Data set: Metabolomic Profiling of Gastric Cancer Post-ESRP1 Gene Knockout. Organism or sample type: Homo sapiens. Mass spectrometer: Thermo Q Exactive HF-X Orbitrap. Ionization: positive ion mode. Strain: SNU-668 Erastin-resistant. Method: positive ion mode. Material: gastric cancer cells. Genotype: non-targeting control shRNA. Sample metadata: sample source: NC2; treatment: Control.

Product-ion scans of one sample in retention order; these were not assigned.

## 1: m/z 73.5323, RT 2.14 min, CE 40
# m/z	norm. int.
53.039	3.1
55.019	5.0
55.055	100.0
56.050	8.1
56.058	7.2
57.034	4.4
58.042	3.5
61.011	15.1
62.024	21.4
62.525	2.1
62.990	3.1
71.030	53.4
71.530	7.9
72.029	8.0

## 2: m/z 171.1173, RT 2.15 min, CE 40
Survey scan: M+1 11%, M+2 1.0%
# m/z	norm. int.
69.983	2.6
70.980	2.5
87.994	3.9
88.990	4.1
106.004	3.3
106.073	2.4
107.001	2.9
107.079	3.1
124.106	17.4
125.112	100.0
126.116	7.6
129.021	2.8
130.016	2.3
171.118	6.1

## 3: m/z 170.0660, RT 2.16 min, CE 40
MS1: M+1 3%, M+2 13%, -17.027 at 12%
# m/z	norm. int.
68.983	29.4
69.983	3.4
82.014	7.5
86.993	40.9
87.994	4.5
100.025	5.6
105.003	34.0
106.005	4.3
106.073	2.6
107.079	3.0
110.009	8.7
124.106	20.8
125.112	100.0
128.019	21.6
129.021	3.1
147.050	8.7

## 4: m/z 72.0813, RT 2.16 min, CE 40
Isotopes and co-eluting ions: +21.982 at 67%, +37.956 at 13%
# m/z	norm. int.
53.039	3.6
55.018	2.4
55.055	100.0
57.058	11.8
61.011	7.5
62.990	3.1
72.081	47.1

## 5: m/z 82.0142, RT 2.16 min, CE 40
# m/z	norm. int.
55.055	8.1
56.965	2.2
62.024	47.9
71.030	100.0
80.035	3.9
82.014	12.4

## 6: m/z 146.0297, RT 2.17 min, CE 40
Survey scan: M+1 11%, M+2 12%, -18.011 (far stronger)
# m/z	norm. int.
68.983	36.4
84.081	44.1
86.993	100.0
91.054	66.1
103.057	27.1
105.003	53.0
105.070	34.4
117.069	35.4
119.051	32.8
119.086	36.1

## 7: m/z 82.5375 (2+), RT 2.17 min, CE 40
# m/z	norm. int.
55.055	11.4
62.024	47.4
62.525	6.8
63.023	6.0
71.030	100.0
71.530	18.0
72.028	14.1
80.035	3.6
100.024	10.5

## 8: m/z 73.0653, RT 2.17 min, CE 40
# m/z	norm. int.
53.039	4.1
55.018	4.0
55.055	100.0
56.050	7.6
56.058	6.9
57.034	3.6
58.041	2.8
61.011	18.0
62.024	23.1
62.525	4.2
62.990	4.9
71.030	69.3
71.530	6.5
73.065	44.9

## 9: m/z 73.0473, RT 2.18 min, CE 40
# m/z	norm. int.
53.039	4.3
55.018	3.2
55.055	100.0
56.050	7.5
56.058	5.1
57.034	3.0
58.042	3.6
61.011	15.0
62.024	22.9
62.525	2.5
62.990	5.2
71.029	65.8
71.530	9.4
73.047	74.9

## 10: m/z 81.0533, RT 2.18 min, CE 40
# m/z	norm. int.
53.003	3.1
53.039	12.6
54.043	2.4
56.965	15.9
62.990	1.5
65.039	1.7
66.047	1.7
71.029	4.5
79.055	50.6
81.053	100.0

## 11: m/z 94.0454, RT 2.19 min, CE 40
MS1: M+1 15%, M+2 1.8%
# m/z	norm. int.
55.055	2.0
62.024	42.8
63.023	4.9
67.055	6.9
71.030	100.0
72.028	14.3
77.039	2.2
80.035	5.4
82.014	6.6

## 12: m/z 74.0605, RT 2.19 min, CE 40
# m/z	norm. int.
56.050	4.3
56.058	2.9
56.965	4.4
57.034	6.6
62.024	17.6
62.525	2.5
63.023	2.5
65.063	1.0
71.029	37.6
71.530	6.6
72.028	5.8
74.060	100.0

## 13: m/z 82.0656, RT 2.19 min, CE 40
# m/z	norm. int.
55.055	8.5
56.965	2.1
62.024	48.9
71.030	100.0
80.035	4.0

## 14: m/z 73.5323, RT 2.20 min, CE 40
# m/z	norm. int.
51.256	2.2
53.039	2.6
55.019	4.0
55.055	100.0
56.050	9.8
56.058	10.6
57.034	6.9
61.011	20.8
62.024	35.1
62.525	6.8
62.990	4.8
71.030	87.9
71.530	15.9
72.028	7.3

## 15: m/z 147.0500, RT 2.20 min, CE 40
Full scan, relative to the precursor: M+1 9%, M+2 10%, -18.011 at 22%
# m/z	norm. int.
68.983	32.2
84.045	100.0
84.081	26.0
86.993	41.2
91.055	65.8
119.049	33.1

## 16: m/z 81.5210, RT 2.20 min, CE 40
# m/z	norm. int.
53.039	2.1
56.965	2.7
62.024	45.6
71.030	100.0
79.055	7.6

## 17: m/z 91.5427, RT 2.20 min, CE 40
# m/z	norm. int.
56.965	6.7
62.024	6.4
65.039	26.8
71.030	13.7
72.938	19.0
73.047	100.0
74.047	7.8
82.014	14.2

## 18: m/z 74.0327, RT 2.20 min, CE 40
# m/z	norm. int.
52.269	2.5
56.050	13.2
56.058	5.0
56.965	7.6
57.034	18.8
58.029	3.5
62.024	41.0
62.525	5.9
63.023	4.1
71.030	100.0
71.530	15.7
72.028	15.4

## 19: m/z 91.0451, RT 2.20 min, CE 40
# m/z	norm. int.
56.965	32.1
62.024	3.6
65.039	22.2
70.013	3.0
71.029	14.7
72.938	17.4
73.047	100.0
74.047	4.6
79.019	4.3
82.014	11.4

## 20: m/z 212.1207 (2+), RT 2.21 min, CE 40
# m/z	norm. int.
52.374	8.7
69.071	14.9
70.066	100.0
83.089	7.7
86.097	43.7
110.071	58.8
122.074	11.1
132.578	14.4
136.304	6.7
146.575	10.0
150.066	7.5
156.977	7.7
166.089	9.3
167.095	20.0
178.062	8.6
195.089	15.3
216.768	11.1
220.073	7.4

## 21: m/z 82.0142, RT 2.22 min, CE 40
# m/z	norm. int.
55.055	6.7
62.024	48.5
71.030	100.0
80.035	4.0
82.014	12.6

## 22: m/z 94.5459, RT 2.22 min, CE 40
# m/z	norm. int.
62.024	36.0
63.023	6.0
67.055	6.1
71.030	100.0
72.028	17.8
80.035	4.6
82.014	6.1

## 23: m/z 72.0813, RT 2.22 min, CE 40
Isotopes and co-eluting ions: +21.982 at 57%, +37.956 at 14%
# m/z	norm. int.
53.039	3.5
55.018	3.9
55.055	100.0
56.050	2.2
57.058	11.2
61.011	7.9
72.081	51.1

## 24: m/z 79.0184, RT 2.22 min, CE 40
# m/z	norm. int.
53.003	18.0
53.039	100.0
55.741	9.2
56.965	35.3
58.506	8.6
60.987	10.7
61.011	22.6
63.998	54.1
77.039	17.3
79.022	70.8

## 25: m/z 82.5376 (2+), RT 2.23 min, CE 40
# m/z	norm. int.
55.055	8.9
62.024	44.4
62.525	7.3
63.023	5.5
71.030	100.0
71.530	18.6
72.028	16.0
80.035	3.9
100.024	11.3

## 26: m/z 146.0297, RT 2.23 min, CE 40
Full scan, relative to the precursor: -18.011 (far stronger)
# m/z	norm. int.
59.889	41.3
68.982	96.0
84.081	58.8
86.992	83.9
91.055	100.0
105.003	53.3
105.070	48.1

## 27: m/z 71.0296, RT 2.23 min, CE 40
# m/z	norm. int.
53.039	4.8
55.055	100.0
56.050	5.1
57.058	25.2
62.024	21.7
62.525	3.5
71.030	75.1

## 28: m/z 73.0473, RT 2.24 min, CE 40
# m/z	norm. int.
50.517	2.1
53.039	4.3
55.018	3.7
55.055	100.0
56.050	8.1
56.058	6.4
57.034	3.5
58.042	4.1
58.995	2.2
61.011	14.1
62.024	33.2
62.525	3.3
62.990	4.8
71.030	91.8
71.530	12.8
73.047	70.1

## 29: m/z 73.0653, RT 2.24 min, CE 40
# m/z	norm. int.
53.039	3.7
55.019	4.8
55.055	100.0
56.050	8.7
56.058	7.8
57.034	3.9
58.042	2.9
61.011	17.8
62.024	25.5
62.990	2.7
71.030	96.1
71.530	13.1
73.065	47.0

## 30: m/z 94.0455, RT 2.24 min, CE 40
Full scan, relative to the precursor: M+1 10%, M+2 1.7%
# m/z	norm. int.
62.024	43.0
63.023	5.0
67.055	4.0
71.030	100.0
72.028	13.7
80.035	4.1
82.014	6.9

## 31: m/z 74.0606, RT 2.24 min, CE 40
# m/z	norm. int.
50.517	1.5
56.050	4.4
56.058	2.0
56.965	3.7
57.034	7.1
58.029	2.6
62.024	15.8
62.525	2.7
63.023	3.6
71.030	42.6
71.530	7.1
72.028	6.4
74.060	100.0

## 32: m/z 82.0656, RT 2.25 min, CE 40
# m/z	norm. int.
55.055	6.4
62.024	51.7
71.030	100.0
80.035	4.0

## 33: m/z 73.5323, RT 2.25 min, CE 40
# m/z	norm. int.
53.039	4.1
53.238	2.0
55.019	4.2
55.055	97.7
56.050	9.3
56.058	8.6
57.034	6.6
58.042	4.5
61.011	15.0
62.024	42.0
62.525	5.0
62.990	3.7
63.023	4.3
71.030	100.0
71.530	16.4
72.028	14.4

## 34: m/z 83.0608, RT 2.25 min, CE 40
# m/z	norm. int.
55.055	9.6
62.024	48.7
63.023	7.5
71.030	100.0
72.028	17.7
80.035	3.3

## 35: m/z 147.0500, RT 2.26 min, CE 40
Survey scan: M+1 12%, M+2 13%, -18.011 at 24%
# m/z	norm. int.
68.983	53.1
84.045	100.0
84.082	48.1
86.993	90.4
91.054	93.5
105.003	65.4
119.050	60.0

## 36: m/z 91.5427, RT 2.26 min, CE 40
# m/z	norm. int.
56.965	7.1
62.024	3.6
65.039	30.0
71.029	13.9
72.938	16.6
73.047	100.0
74.047	6.0
82.014	16.4

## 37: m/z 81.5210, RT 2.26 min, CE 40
# m/z	norm. int.
56.965	2.5
62.024	48.7
71.030	100.0
79.055	5.8

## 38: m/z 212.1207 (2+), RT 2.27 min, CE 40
# m/z	norm. int.
69.070	7.8
70.066	100.0
86.097	41.7
110.023	11.4
110.071	55.8
113.467	5.1
122.071	11.1
132.577	9.5
154.037	5.7
158.967	5.5
166.085	6.8
167.092	10.7
178.061	7.3
195.087	24.6
217.357	6.3
218.500	7.3
303.041	7.5
423.715	6.0

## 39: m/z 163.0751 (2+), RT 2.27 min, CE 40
# m/z	norm. int.
53.039	9.9
57.070	21.5
68.983	7.4
77.039	29.0
79.054	17.4
84.960	22.8
84.970	3.9
89.060	5.9
92.026	6.7
95.049	21.6
99.029	6.8
100.025	3.8
105.033	9.6
107.049	5.5
107.085	4.3
117.040	9.0
121.065	43.3
133.028	100.0
134.031	8.2
135.044	99.4
136.048	11.0
145.011	5.8
145.035	38.6
145.061	7.8
146.035	7.0
163.073	45.3

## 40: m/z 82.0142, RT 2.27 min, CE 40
# m/z	norm. int.
55.055	5.3
56.965	2.1
62.024	49.4
71.030	100.0
80.035	3.5
82.014	12.6
